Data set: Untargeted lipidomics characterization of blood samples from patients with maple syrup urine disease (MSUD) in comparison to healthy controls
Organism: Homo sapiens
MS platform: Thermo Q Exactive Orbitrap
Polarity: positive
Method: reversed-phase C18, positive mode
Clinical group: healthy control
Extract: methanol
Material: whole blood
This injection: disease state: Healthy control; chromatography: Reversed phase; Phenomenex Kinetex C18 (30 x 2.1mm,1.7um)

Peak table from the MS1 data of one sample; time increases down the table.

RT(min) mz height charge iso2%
1.25 194.1177 8.8e4 - -
1.25 399.2676 6.8e4 - -
1.25 622.3351 6.7e4 - -
1.25 297.0824 6.7e4 - -
1.25 547.3090 5.4e4 2 -
1.25 223.0636 4.9e4 - -
1.25 210.1005 4.4e4 - -
1.25 576.3118 4.0e4 - -
1.25 371.1010 3.4e4 - -
1.25 342.2462 2.9e4 - -
1.25 314.1469 2.1e4 - -
1.25 231.1592 1.8e4 - -
1.25 360.1804 1.8e4 - -
1.25 212.0974 1.7e4 - -
1.25 416.3732 1.6e4 - -
1.27 440.2771 1.8e5 - -
1.27 512.2983 1.3e5 - -
1.27 678.4334 1.2e5 - -
1.27 1181.5892 7.4e4 1 69
1.27 246.1373 4.8e4 - -
1.27 546.3990 3.7e4 - -
1.27 396.2867 3.5e4 - -
1.27 343.1538 3.4e4 - -
1.27 290.2689 2.8e4 - -
1.27 1189.5951 2.7e4 - -
1.27 302.3052 2.4e4 - -
1.27 255.2319 2.3e4 - -
1.27 591.2999 2.2e4 - -
1.27 259.1517 2.0e4 - -
1.27 316.2120 2.0e4 - -
1.27 733.2558 1.9e4 - -
1.27 365.1363 1.9e4 - -
1.30 332.3310 2.7e5 1 -
1.30 524.2749 1.8e5 - -
1.30 1111.6230 1.3e5 1 46
1.30 540.2485 9.7e4 - -
1.30 556.3147 8.2e4 2 -
1.30 333.2423 8.0e4 - -
1.30 437.2663 4.9e4 - -
1.30 230.1753 2.4e4 - -
1.30 239.1642 2.1e4 - -
1.30 286.2378 2.1e4 - -
1.32 1165.5956 3.4e5 1 37
1.32 568.3146 2.6e5 2 -
1.32 508.3396 2.6e5 - -
1.32 1137.6383 2.5e5 1 23
1.32 688.4156 2.5e5 - -
1.32 1135.6246 2.5e5 1 -
1.32 569.3223 2.3e5 2 -
1.32 570.3544 1.6e5 - -
1.32 443.2936 1.0e5 1 -
1.32 313.1432 9.0e4 - -
1.32 583.8036 4.8e4 - -
1.32 680.4124 4.0e4 - -
1.32 848.5620 3.6e4 - -
1.32 202.1802 3.6e4 - -
1.32 261.1308 2.9e4 - -
1.32 1199.5991 2.8e4 - -
1.32 520.5092 2.1e4 - -
1.32 335.1254 2.0e4 - -
1.32 253.1435 1.9e4 - -
1.32 125.1076 1.7e4 - -
1.32 394.3017 1.6e4 - -
1.34 694.4279 1.1e5 - -
1.34 600.4675 8.1e4 - -
1.34 644.4935 7.7e4 - -
1.34 610.3711 7.4e4 1 -
1.34 650.3666 6.6e4 - -
1.34 386.2722 6.2e4 - -
1.34 423.3269 6.0e4 - -
1.34 692.4140 4.3e4 - -
1.34 1191.6107 3.3e4 1 -
1.34 686.2039 2.8e4 - -
1.34 1109.6099 2.5e4 - -
1.34 1151.6179 2.4e4 - -
1.34 845.5358 2.3e4 - -
1.34 255.1955 2.0e4 - -
1.34 554.1759 1.8e4 - -
1.36 267.1718 1.2e5 1 -
1.36 556.4404 7.9e4 - -
1.36 154.0444 4.3e4 - -
1.36 722.4231 3.0e4 - -
1.36 239.1280 2.6e4 - -
1.36 458.4206 2.4e4 - -
1.36 240.2322 2.3e4 - -
1.36 139.0755 2.2e4 - -
1.36 199.9992 1.8e4 - -
1.38 624.3866 3.0e5 - -
1.38 308.0907 1.8e5 - -
1.38 559.3084 1.1e5 2 -
1.38 1117.6122 6.0e4 - -
1.38 470.3499 3.2e4 - -
1.38 227.1278 2.5e4 - -
1.40 650.4020 2.5e5 1 -
1.40 138.0913 2.4e5 - -
1.40 561.3251 1.0e5 - -
1.40 1133.4903 9.8e4 - -
1.40 1193.6262 9.2e4 - -
1.40 258.2790 8.2e4 - -
1.40 269.2473 7.5e4 - -
